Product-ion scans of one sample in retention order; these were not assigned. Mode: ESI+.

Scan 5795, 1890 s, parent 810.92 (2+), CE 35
Mz <- c(666.00, 680.06, 680.88, 722.29, 722.99, 736.26, 736.93, 788.10, 793.23, 994.41, 1065.45, 1164.55, 1165.58, 1221.47)
y <- c(258, 952, 80, 146, 147, 1000, 958, 376, 135, 77, 143, 293, 152, 97)

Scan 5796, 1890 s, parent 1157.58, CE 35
Mz <- c(815.40, 816.33, 847.41, 848.42, 866.35, 920.58, 944.23, 945.32, 976.54, 977.46, 994.37, 995.42, 1009.38, 1010.36)
y <- c(59, 71, 529, 719, 50, 52, 47, 81, 69, 83, 710, 1000, 90, 136)

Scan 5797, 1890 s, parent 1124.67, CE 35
Mz <- c(864.47, 899.59, 962.35, 994.51, 995.56, 1037.56, 1038.60, 1062.63, 1065.67, 1066.61, 1095.62, 1096.70, 1105.67, 1106.65)
y <- c(25, 19, 16, 49, 75, 21, 48, 23, 535, 1000, 18, 39, 122, 258)

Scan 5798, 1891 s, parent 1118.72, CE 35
Mz <- c(645.32, 779.28, 808.79, 811.46, 817.30, 906.10, 919.80, 929.41, 956.26, 971.57, 974.39, 989.65, 1005.86, 1100.20)
y <- c(182, 161, 133, 574, 138, 188, 131, 236, 160, 241, 115, 1000, 112, 212)

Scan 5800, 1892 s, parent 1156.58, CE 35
Mz <- c(744.41, 797.39, 815.34, 829.33, 846.89, 847.50, 865.39, 919.51, 944.40, 976.37, 994.40, 1009.29, 1081.48, 1106.26)
y <- c(21, 42, 67, 26, 74, 695, 44, 63, 81, 106, 1000, 139, 50, 22)

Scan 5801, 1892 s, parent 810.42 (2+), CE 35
Mz <- c(665.91, 679.79, 680.39, 722.54, 736.30, 736.94, 788.02, 793.20, 793.92, 1065.46, 1164.50, 1165.52, 1221.55, 1222.56)
y <- c(186, 557, 437, 224, 1000, 834, 321, 107, 82, 123, 267, 142, 130, 84)

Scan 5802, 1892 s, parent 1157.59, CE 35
Mz <- c(815.26, 816.36, 847.41, 848.39, 919.50, 920.53, 944.28, 945.41, 976.45, 977.43, 994.33, 995.36, 1009.37, 1010.37)
y <- c(70, 46, 753, 527, 55, 54, 83, 61, 79, 55, 1000, 704, 131, 91)

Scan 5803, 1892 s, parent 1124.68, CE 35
Mz <- c(815.38, 864.56, 962.37, 994.58, 995.56, 1038.65, 1062.70, 1065.05, 1065.66, 1066.63, 1067.68, 1096.57, 1105.75, 1106.66)
y <- c(15, 19, 22, 27, 66, 36, 18, 17, 332, 1000, 16, 34, 97, 238)

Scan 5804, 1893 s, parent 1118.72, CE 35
Mz <- c(545.36, 585.25, 845.60, 848.10, 920.34, 956.26, 986.48, 989.38, 1038.84, 1054.39, 1055.95, 1058.50, 1084.22, 1100.54)
y <- c(466, 268, 244, 208, 483, 723, 224, 1000, 262, 410, 250, 411, 200, 340)

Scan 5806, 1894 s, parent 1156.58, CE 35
Mz <- c(744.32, 797.35, 815.42, 829.42, 847.38, 863.27, 865.30, 919.50, 944.29, 958.50, 976.33, 994.29, 1009.35, 1081.48)
y <- c(23, 26, 64, 18, 746, 19, 33, 56, 69, 19, 83, 1000, 113, 39)

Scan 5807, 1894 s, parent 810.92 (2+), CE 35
Mz <- c(666.00, 679.76, 680.44, 722.59, 736.54, 737.38, 787.77, 788.41, 793.34, 994.42, 1065.46, 1164.46, 1165.45, 1221.58)
y <- c(167, 305, 254, 181, 1000, 108, 122, 102, 65, 49, 84, 153, 108, 84)

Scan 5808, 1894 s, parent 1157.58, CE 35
Mz <- c(815.27, 816.37, 847.37, 848.45, 920.46, 944.23, 945.32, 976.36, 977.39, 994.34, 995.34, 1009.38, 1010.33, 1082.53)
y <- c(54, 53, 478, 629, 51, 49, 83, 52, 98, 647, 1000, 91, 131, 51)

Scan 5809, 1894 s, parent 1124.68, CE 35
Mz <- c(815.37, 864.37, 899.46, 962.35, 977.26, 994.50, 995.58, 1038.60, 1062.63, 1065.80, 1066.59, 1096.58, 1106.01, 1106.64)
y <- c(24, 29, 16, 25, 13, 15, 80, 45, 16, 179, 1000, 47, 34, 260)

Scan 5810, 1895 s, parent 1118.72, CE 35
Mz <- c(513.11, 591.37, 609.70, 794.38, 800.76, 811.46, 845.53, 858.43, 956.55, 986.42, 989.27, 1001.53, 1072.20, 1101.19)
y <- c(182, 161, 268, 170, 207, 414, 277, 156, 162, 173, 1000, 164, 274, 229)

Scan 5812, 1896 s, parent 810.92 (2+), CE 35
Mz <- c(666.01, 680.00, 680.88, 722.62, 736.55, 737.37, 788.19, 793.54, 1065.37, 1066.46, 1164.50, 1165.56, 1221.50, 1222.58)
y <- c(136, 511, 52, 121, 1000, 99, 141, 50, 68, 46, 140, 80, 72, 39)

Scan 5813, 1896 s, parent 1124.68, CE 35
Mz <- c(864.42, 899.55, 962.43, 994.48, 995.53, 1037.65, 1038.63, 1065.54, 1066.57, 1067.49, 1095.66, 1096.63, 1105.66, 1106.63)
y <- c(17, 19, 18, 37, 71, 22, 35, 465, 1000, 18, 20, 44, 93, 261)

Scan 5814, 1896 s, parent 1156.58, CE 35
Mz <- c(797.57, 815.39, 829.33, 847.34, 865.43, 919.42, 944.30, 958.34, 976.34, 994.27, 1009.30, 1027.27, 1081.29, 1106.26)
y <- c(19, 84, 27, 750, 34, 70, 59, 23, 85, 1000, 120, 22, 34, 24)

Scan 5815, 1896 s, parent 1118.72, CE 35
Mz <- c(615.70, 638.12, 729.60, 732.61, 809.13, 811.37, 879.50, 888.47, 920.56, 969.42, 989.42, 1000.48, 1043.41, 1100.39)
y <- c(92, 48, 65, 56, 54, 683, 64, 51, 61, 59, 1000, 109, 47, 91)

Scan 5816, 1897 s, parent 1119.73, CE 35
Mz <- c(571.02, 812.29, 813.00, 830.31, 846.43, 926.35, 939.47, 957.60, 990.31, 1017.11, 1026.65, 1073.25, 1083.15, 1101.63)
y <- c(247, 756, 184, 266, 173, 145, 266, 371, 1000, 137, 134, 133, 295, 226)

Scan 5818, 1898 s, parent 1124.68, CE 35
Mz <- c(864.56, 899.65, 949.54, 962.27, 994.71, 995.68, 1038.64, 1062.82, 1065.83, 1066.64, 1067.42, 1096.72, 1105.89, 1106.66)
y <- c(28, 14, 15, 14, 29, 78, 34, 17, 235, 1000, 22, 43, 45, 257)

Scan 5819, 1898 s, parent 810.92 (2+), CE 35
Mz <- c(666.01, 680.06, 722.50, 727.76, 736.38, 736.99, 788.07, 793.37, 801.69, 1065.48, 1066.44, 1164.54, 1165.58, 1221.53)
y <- c(202, 787, 196, 98, 1000, 625, 279, 83, 68, 140, 62, 248, 132, 110)

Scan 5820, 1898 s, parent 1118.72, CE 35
Mz <- c(588.41, 678.36, 758.52, 811.46, 829.38, 845.46, 901.99, 914.40, 971.44, 989.51, 1031.33, 1064.53, 1072.62, 1100.37)
y <- c(29, 34, 116, 1000, 44, 93, 38, 40, 114, 882, 116, 58, 57, 102)

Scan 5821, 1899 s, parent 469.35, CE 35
Mz <- c(283.11, 337.40, 356.21, 387.84, 388.80, 424.97, 427.15, 433.24, 447.80, 451.12, 452.18, 455.15, 459.51, 460.49)
y <- c(416, 189, 488, 247, 243, 732, 269, 273, 485, 1000, 372, 294, 216, 711)

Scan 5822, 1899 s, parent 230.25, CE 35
Mz <- c(71.28, 72.23, 83.10, 85.23, 97.20, 212.26)
y <- c(18, 14, 18, 13, 16, 1000)

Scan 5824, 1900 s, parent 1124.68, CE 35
Mz <- c(863.53, 864.50, 899.57, 949.62, 994.61, 995.63, 1037.67, 1038.59, 1062.71, 1065.71, 1066.64, 1096.61, 1105.59, 1106.58)
y <- c(15, 28, 17, 12, 40, 61, 12, 45, 15, 425, 1000, 35, 74, 259)

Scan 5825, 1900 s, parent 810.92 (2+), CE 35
Mz <- c(666.00, 680.02, 722.54, 728.02, 736.53, 737.37, 788.01, 793.49, 994.39, 1065.38, 1164.49, 1165.51, 1221.52, 1222.56)
y <- c(150, 544, 114, 47, 1000, 59, 154, 81, 45, 75, 173, 102, 59, 54)

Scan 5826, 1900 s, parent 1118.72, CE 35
Mz <- c(383.38, 617.81, 809.51, 811.44, 845.34, 918.35, 956.30, 971.56, 982.00, 989.45, 1003.28, 1020.45, 1100.36, 1101.39)
y <- c(46, 48, 52, 731, 245, 41, 65, 84, 65, 1000, 67, 72, 55, 83)

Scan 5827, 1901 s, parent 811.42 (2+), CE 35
Mz <- c(666.11, 680.05, 680.89, 722.66, 736.63, 737.44, 788.13, 793.15, 801.71, 1065.41, 1066.45, 1164.55, 1165.56, 1222.65)
y <- c(120, 511, 117, 126, 1000, 211, 193, 58, 56, 57, 57, 111, 123, 56)

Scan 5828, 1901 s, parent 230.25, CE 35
Mz <- c(69.26, 72.42, 83.32, 212.25, 213.09)
y <- c(14, 12, 17, 1000, 11)

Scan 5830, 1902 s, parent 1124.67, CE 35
Mz <- c(864.51, 899.43, 994.53, 995.55, 1038.60, 1062.57, 1066.48, 1067.50, 1095.96, 1096.72, 1105.92, 1106.65)
y <- c(19, 15, 20, 62, 30, 22, 1000, 15, 12, 36, 35, 206)

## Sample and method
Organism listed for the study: Arabidopsis thaliana
Instrument: LTQ-FT (Thermo Fisher Scientific)
This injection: isolate: KDRI2022_SE20_AT0001; tissue: leaf; genotype: wild-type; organism: Arabidopsis thaliana
Dataset: Arabidopsis thaliana leaf metabolite analysis for a software test
Repository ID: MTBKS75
